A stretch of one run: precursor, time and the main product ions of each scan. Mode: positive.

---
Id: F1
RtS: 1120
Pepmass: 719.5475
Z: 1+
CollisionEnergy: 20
peak_list:
  59.047: 13
  101.067: 2
  120.893: 2
  132.105: 2
  184.070: 7
  207.094: 7
  222.195: 2
  230.165: 6
  284.265: 9
  286.815: 2
  317.206: 7
  324.249: 2
  334.201: 12
  349.192: 23
  349.229: 22
  350.201: 5
  351.210: 40
  352.212: 7
  353.224: 10
  355.239: 6
  356.318: 2
  360.319: 6
  369.349: 6
  454.949: 2
  461.317: 6
  464.388: 8
  500.917: 2
  581.386: 2
  589.452: 5
  605.502: 8
  613.405: 3
  617.046: 4
  661.460: 8
  717.362: 4
  717.525: 28
  719.547: 100

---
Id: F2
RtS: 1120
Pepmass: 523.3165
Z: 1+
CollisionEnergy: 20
peak_list:
  132.968: 9
  151.994: 1
  156.110: 5
  159.063: 6
  198.157: 1
  202.056: 1
  253.836: 1
  267.045: 1
  270.308: 3
  283.167: 7
  288.949: 1
  298.861: 3
  327.198: 9
  344.917: 1
  396.244: 6
  439.836: 1
  463.296: 11
  464.302: 10
  464.377: 6
  521.344: 3
  523.318: 100

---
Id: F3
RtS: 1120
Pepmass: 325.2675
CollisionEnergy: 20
peak_list:
  73.028: 100
  108.057: 95
  141.098: 50
  147.928: 41
  279.086: 64
  301.044: 86
  310.945: 20

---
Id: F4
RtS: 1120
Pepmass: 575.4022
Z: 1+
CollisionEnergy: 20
peak_list:
  44.998: 3
  73.083: 8
  99.079: 8
  131.158: 13
  146.084: 3
  170.918: 3
  189.163: 12
  223.058: 7
  224.945: 3
  236.232: 11
  292.192: 5
  307.187: 13
  341.926: 3
  342.126: 3
  377.254: 9
  385.261: 7
  391.807: 3
  392.043: 3
  394.852: 14
  425.390: 6
  426.246: 8
  428.392: 4
  445.776: 3
  447.257: 7
  464.382: 22
  505.868: 3
  541.148: 8
  547.374: 3
  560.432: 3
  561.370: 3
  573.419: 16
  575.406: 100

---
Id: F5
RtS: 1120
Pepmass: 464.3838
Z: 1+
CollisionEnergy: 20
peak_list:
  46.064: 2
  57.071: 2
  127.038: 1
  176.140: 1
  208.027: 1
  211.142: 1
  262.254: 1
  283.174: 1
  320.039: 1
  434.329: 1
  464.383: 100

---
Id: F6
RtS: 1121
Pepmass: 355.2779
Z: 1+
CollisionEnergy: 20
peak_list:
  58.062: 19
  74.096: 25
  118.062: 17
  141.980: 4
  151.000: 4
  203.830: 4
  217.141: 19
  250.860: 4
  270.007: 4
  355.279: 100

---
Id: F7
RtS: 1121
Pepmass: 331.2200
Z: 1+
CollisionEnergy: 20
peak_list:
  52.921: 13
  58.063: 100
  65.037: 65
  68.889: 13
  83.986: 13
  141.871: 13
  147.116: 13
  180.801: 13
  222.026: 13
  240.263: 57
  282.318: 13
  317.021: 13
  331.222: 31

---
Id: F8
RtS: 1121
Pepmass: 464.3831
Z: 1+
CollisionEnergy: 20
peak_list:
  45.033: 3
  137.053: 2
  158.136: 1
  220.019: 1
  226.082: 1
  231.101: 2
  287.257: 1
  303.213: 1
  323.180: 1
  324.155: 1
  337.161: 2
  338.334: 1
  385.288: 1
  464.382: 100

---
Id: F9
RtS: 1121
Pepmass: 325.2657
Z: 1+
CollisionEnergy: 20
peak_list:
  46.064: 100
  64.940: 9
  64.970: 9
  75.024: 27
  75.108: 9
  82.895: 9
  95.904: 9
  130.951: 9
  136.083: 53
  171.136: 9
  201.043: 35
  219.062: 41
  253.220: 32
  279.092: 58
  290.763: 9
  293.207: 52
  300.693: 9
  313.377: 9
  325.267: 76

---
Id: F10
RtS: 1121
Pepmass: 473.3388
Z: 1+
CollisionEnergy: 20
peak_list:
  47.071: 57
  123.911: 9
  173.116: 38
  175.986: 9
  198.214: 9
  269.063: 32
  279.206: 39
  307.812: 9
  329.106: 9
  334.195: 9
  352.135: 9
  395.030: 9
  435.896: 9
  462.543: 9
  473.337: 100

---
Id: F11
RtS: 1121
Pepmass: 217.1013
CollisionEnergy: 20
peak_list:
  43.931: 21
  70.064: 100
  205.255: 21
  217.103: 76

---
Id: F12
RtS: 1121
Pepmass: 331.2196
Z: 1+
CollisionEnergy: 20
peak_list:
  44.942: 9
  86.031: 74
  111.999: 9
  228.841: 9
  240.261: 28
  308.996: 9
  331.220: 100

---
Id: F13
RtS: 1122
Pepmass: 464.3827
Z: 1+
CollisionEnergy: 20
peak_list:
  46.065: 3
  47.067: 2
  72.081: 2
  74.096: 3
  156.073: 1
  303.213: 2
  364.187: 1
  377.184: 3
  410.189: 1
  423.148: 1
  456.535: 1
  464.384: 100

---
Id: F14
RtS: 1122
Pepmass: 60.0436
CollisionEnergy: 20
peak_list:
  42.627: 100
  48.790: 100
  55.200: 100

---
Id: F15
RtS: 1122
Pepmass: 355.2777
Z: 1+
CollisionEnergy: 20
peak_list:
  46.065: 55
  95.855: 4
  109.992: 9
  135.113: 17
  173.083: 14
  187.004: 17
  219.088: 19
  237.100: 12
  249.304: 4
  252.104: 13
  275.061: 16
  281.166: 9
  338.693: 4
  355.278: 100

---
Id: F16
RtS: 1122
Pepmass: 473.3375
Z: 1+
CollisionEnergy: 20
peak_list:
  40.963: 13
  57.071: 21
  66.965: 3
  84.890: 3
  122.029: 4
  124.977: 3
  125.115: 3
  169.115: 3
  183.057: 3
  231.972: 3
  241.905: 3
  329.928: 3
  337.204: 8
  338.323: 3
  356.312: 3
  393.205: 3
  424.399: 10
  439.764: 3
  473.337: 100

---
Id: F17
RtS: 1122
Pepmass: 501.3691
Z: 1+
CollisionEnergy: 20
peak_list:
  43.053: 13
  56.925: 2
  60.083: 5
  90.862: 2
  102.090: 7
  109.098: 7
  164.082: 5
  172.114: 4
  177.145: 11
  182.980: 2
  297.019: 2
  305.157: 6
  318.686: 2
  326.971: 2
  334.724: 2
  342.158: 2
  368.405: 2
  378.219: 2
  399.284: 2
  414.296: 6
  423.794: 2
  424.390: 9
  435.083: 2
  442.407: 8
  444.682: 2
  445.743: 2
  456.374: 4
  485.340: 5
  501.369: 100

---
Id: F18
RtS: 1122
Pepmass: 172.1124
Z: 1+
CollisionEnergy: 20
peak_list:
  40.977: 21
  42.865: 21
  43.017: 100
  44.897: 21
  93.199: 21
  95.510: 21
  107.933: 21
  127.293: 21

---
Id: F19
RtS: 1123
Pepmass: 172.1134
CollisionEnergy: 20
peak_list:
  42.064: 100
  125.932: 100
  135.128: 100
  143.016: 100
  158.143: 100

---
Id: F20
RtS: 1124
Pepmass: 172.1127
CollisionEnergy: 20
peak_list:
  46.067: 100
  61.970: 30
  87.902: 30
  141.864: 30
  161.849: 30

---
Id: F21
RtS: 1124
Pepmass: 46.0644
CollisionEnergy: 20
peak_list:
  40.944: 100
  41.520: 100

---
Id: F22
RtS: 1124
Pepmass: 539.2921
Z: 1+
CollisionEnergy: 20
peak_list:
  40.964: 11
  95.118: 8
  102.089: 19
  106.125: 8
  112.047: 8
  145.068: 8
  221.135: 27
  282.308: 55
  283.827: 9
  315.116: 8
  327.216: 21
  328.195: 29
  348.411: 8
  381.236: 27
  422.869: 8
  433.197: 8
  440.423: 8
  471.834: 8
  483.262: 29
  490.558: 8
  514.345: 8
  537.476: 32
  539.289: 100

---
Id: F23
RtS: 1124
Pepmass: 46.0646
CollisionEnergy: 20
peak_list:
  42.220: 100

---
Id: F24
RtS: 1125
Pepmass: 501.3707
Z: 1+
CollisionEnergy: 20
peak_list:
  59.060: 6
  59.073: 7
  60.078: 9
  81.069: 11
  98.860: 2
  114.066: 7
  157.878: 2
  181.817: 2
  188.960: 2
  206.008: 2
  209.051: 2
  230.089: 2
  231.264: 2
  253.138: 11
  298.047: 5
  339.712: 2
  341.197: 2
  359.202: 5
  364.355: 7
  376.150: 2
  380.055: 2
  409.130: 2
  430.662: 2
  438.377: 4
  461.705: 2
  463.280: 2
  501.369: 100

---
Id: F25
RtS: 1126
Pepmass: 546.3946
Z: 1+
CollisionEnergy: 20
peak_list:
  46.065: 100
  47.063: 3
  60.042: 3
  166.097: 5
  405.239: 2
  422.323: 3
  546.397: 18

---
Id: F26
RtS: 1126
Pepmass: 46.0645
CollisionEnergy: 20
peak_list:
  43.798: 100

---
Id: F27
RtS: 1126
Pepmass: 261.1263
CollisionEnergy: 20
peak_list:
  139.831: 5
  209.988: 22
  239.851: 5
  246.972: 5
  261.128: 100

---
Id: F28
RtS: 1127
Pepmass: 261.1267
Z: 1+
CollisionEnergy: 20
peak_list:
  68.954: 4
  91.959: 4
  99.136: 4
  104.888: 4
  193.993: 4
  199.149: 4
  233.948: 4
  261.126: 100

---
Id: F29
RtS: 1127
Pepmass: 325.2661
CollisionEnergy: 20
peak_list:
  61.966: 17
  117.146: 17
  157.105: 17
  192.073: 100
  202.875: 17
  204.854: 17
  208.183: 17
  294.187: 17

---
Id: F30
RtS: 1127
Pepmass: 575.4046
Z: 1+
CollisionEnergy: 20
peak_list:
  66.982: 6
  95.118: 6
  114.068: 29
  128.070: 10
  133.084: 40
  148.049: 6
  175.861: 6
  205.081: 27
  216.178: 7
  226.092: 6
  236.823: 6
  255.228: 23
  367.030: 6
  413.229: 6
  413.414: 6
  415.968: 6
  425.390: 23
  457.070: 6
  465.384: 18
  475.933: 6
  498.469: 10
  507.077: 6
  508.657: 6
  544.062: 6
  552.209: 6
  560.425: 17
  562.351: 10
  573.421: 24
  575.404: 100

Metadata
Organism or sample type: Homo sapiens
Acquired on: Bruker TIMS tof MS
Study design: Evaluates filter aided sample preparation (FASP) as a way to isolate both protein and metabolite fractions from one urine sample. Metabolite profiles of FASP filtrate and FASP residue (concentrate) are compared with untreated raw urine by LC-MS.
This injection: material: urine; extract: FASP filtrate; chromatography: Reversed phase; Bruker Intensity Solo 1.8 C18-2 (2.1 × 100 mm 1.8 μm 90 Å); sample source: Urine
Dataset: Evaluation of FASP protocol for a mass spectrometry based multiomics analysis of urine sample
